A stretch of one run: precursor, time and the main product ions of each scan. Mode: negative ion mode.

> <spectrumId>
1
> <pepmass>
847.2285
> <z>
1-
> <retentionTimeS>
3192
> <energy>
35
m/z	intensidade
803.5697	11
804.2229	100

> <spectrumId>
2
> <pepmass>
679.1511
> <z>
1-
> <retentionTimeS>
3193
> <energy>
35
m/z	intensidade
502.6066	5
503.4590	12
618.0952	25
619.1472	17
634.4882	16
635.2191	100
636.1238	9
637.2190	7
646.3577	5
661.4483	12

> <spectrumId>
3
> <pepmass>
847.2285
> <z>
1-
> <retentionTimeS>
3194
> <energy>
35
m/z	intensidade
671.3879	4
804.1124	100
829.3885	5
830.2841	4

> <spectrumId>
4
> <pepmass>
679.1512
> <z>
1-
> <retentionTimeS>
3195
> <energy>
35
m/z	intensidade
503.3568	12
617.5486	5
618.2294	17
619.3386	11
635.0842	100
636.1121	10
637.3124	10
646.2667	4
661.3287	7

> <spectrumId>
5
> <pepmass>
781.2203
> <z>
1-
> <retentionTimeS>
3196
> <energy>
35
m/z	intensidade
587.2648	34
617.2372	4
692.1846	6
693.1546	24
719.2045	4
736.2460	12
737.1605	100
739.1918	12

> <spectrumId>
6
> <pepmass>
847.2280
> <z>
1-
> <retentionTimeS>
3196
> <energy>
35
m/z	intensidade
802.9890	5
804.3076	100
829.3172	7

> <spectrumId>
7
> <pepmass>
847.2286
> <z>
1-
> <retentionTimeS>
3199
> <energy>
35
m/z	intensidade
803.1737	100

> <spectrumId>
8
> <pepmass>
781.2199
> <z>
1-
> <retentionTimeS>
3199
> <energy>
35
m/z	intensidade
587.1936	35
617.2082	5
693.1603	28
719.3059	5
736.5184	19
737.1445	100
739.1942	15

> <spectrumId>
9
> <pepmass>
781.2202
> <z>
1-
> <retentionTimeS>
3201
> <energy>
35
m/z	intensidade
587.2081	36
617.1857	5
692.6179	6
693.2456	19
719.2300	4
737.0754	100
739.1176	16

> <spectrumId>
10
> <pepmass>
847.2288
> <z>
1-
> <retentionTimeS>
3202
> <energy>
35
m/z	intensidade
803.1557	100

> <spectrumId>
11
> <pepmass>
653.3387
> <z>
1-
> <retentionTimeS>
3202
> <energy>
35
m/z	intensidade
477.3588	100
591.3406	9
609.3195	4
635.3530	9

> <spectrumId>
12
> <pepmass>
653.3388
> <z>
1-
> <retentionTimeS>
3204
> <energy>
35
m/z	intensidade
476.5133	5
477.4307	100
591.3053	10
635.3520	10

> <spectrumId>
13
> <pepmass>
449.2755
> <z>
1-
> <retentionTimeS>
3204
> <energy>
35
m/z	intensidade
269.2466	8
287.2866	100
431.3439	41

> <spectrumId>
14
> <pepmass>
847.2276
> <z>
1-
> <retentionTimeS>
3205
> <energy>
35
m/z	intensidade
597.0839	5
803.1833	100

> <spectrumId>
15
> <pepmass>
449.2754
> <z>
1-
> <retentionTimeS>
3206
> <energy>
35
m/z	intensidade
269.2383	9
287.2399	100
431.2983	41

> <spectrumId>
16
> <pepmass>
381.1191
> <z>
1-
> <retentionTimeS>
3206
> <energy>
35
m/z	intensidade
169.0818	22
177.1086	100
191.0804	16
219.2533	54
251.0566	24
286.0180	15
324.2070	12
345.3974	15
361.1834	11
364.3178	18

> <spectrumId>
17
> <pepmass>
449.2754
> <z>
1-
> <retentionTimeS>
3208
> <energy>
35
m/z	intensidade
269.3106	9
287.2173	100
431.4057	42

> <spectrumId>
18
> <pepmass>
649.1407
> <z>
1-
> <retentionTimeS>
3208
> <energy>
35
m/z	intensidade
313.1483	26
314.1880	20
473.3128	100
474.3069	43
589.5056	14
590.4037	11
606.2468	19
608.2956	12
631.3526	20
632.3621	13

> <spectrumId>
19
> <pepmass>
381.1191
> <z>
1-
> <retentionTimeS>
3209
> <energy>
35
m/z	intensidade
118.9436	16
177.0957	58
182.2219	21
219.1475	39
243.1850	21
307.2197	13
335.3135	32
337.2606	100
351.2124	27
363.2435	58

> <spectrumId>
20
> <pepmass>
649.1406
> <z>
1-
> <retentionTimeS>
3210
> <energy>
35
m/z	intensidade
313.1604	22
314.2308	36
473.3080	100
474.3453	29
589.3077	9
590.3856	12
606.4003	24
608.2440	9
631.2557	14
632.1583	16

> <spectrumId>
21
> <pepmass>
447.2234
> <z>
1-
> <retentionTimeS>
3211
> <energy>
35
m/z	intensidade
130.9855	25
148.9599	100
150.0753	18
160.8661	22
178.9948	24
191.0702	48
287.1945	13
315.1372	72
316.1467	32
404.4337	13

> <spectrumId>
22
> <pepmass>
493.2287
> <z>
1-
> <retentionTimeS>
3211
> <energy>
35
m/z	intensidade
331.2935	7
332.2241	5
358.1946	6
447.4901	12
448.3113	100
476.0400	5

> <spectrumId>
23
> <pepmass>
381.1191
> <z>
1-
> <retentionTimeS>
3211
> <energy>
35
m/z	intensidade
173.1321	14
176.9285	15
219.0196	27
231.0017	8
264.9159	10
301.1990	17
319.0620	25
337.1951	62
363.2649	100
365.9624	19

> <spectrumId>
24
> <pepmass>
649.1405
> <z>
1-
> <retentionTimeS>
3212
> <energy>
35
m/z	intensidade
313.1651	39
473.4320	14
588.2775	11
589.2498	21
604.3974	18
605.2402	100
606.2382	10
607.2300	10
630.3108	9
631.3357	11

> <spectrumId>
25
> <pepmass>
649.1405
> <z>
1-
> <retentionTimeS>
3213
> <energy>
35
m/z	intensidade
313.2429	39
314.1254	30
473.3487	100
474.4079	55
588.4354	15
589.5325	16
590.2396	39
606.1505	52
631.3685	43
632.3536	51

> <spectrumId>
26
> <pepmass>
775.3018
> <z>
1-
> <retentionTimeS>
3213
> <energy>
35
m/z	intensidade
731.2500	100

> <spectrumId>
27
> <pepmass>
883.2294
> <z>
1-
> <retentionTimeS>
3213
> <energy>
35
m/z	intensidade
291.1550	21
325.1584	12
675.2141	8
838.5378	10
839.2520	100

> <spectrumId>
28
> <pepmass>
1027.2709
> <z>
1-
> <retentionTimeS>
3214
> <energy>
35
m/z	intensidade
469.3592	22
544.9728	68
563.3132	39
615.1332	16
701.3362	43
719.1676	27
940.9668	19
982.6709	64
983.3911	100
1009.3215	40

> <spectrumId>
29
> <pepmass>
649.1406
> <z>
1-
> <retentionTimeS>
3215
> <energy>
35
m/z	intensidade
313.1799	41
473.2928	19
588.0136	24
589.1567	20
604.4418	24
605.1838	100
606.3094	16
607.2637	20
630.1628	11
631.3113	10

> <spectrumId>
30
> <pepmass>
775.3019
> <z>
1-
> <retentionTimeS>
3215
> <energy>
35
m/z	intensidade
731.2537	100

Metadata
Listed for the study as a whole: Petroselinum crispum, blank sample
Instrument: LTQ-FT (Thermo Fisher Scientific)
This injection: organism: Petroselinum crispum; treatment: greenhouse grown; cultivar: Paramount; tissue: shoot
Data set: LC-MS analysis of parsley
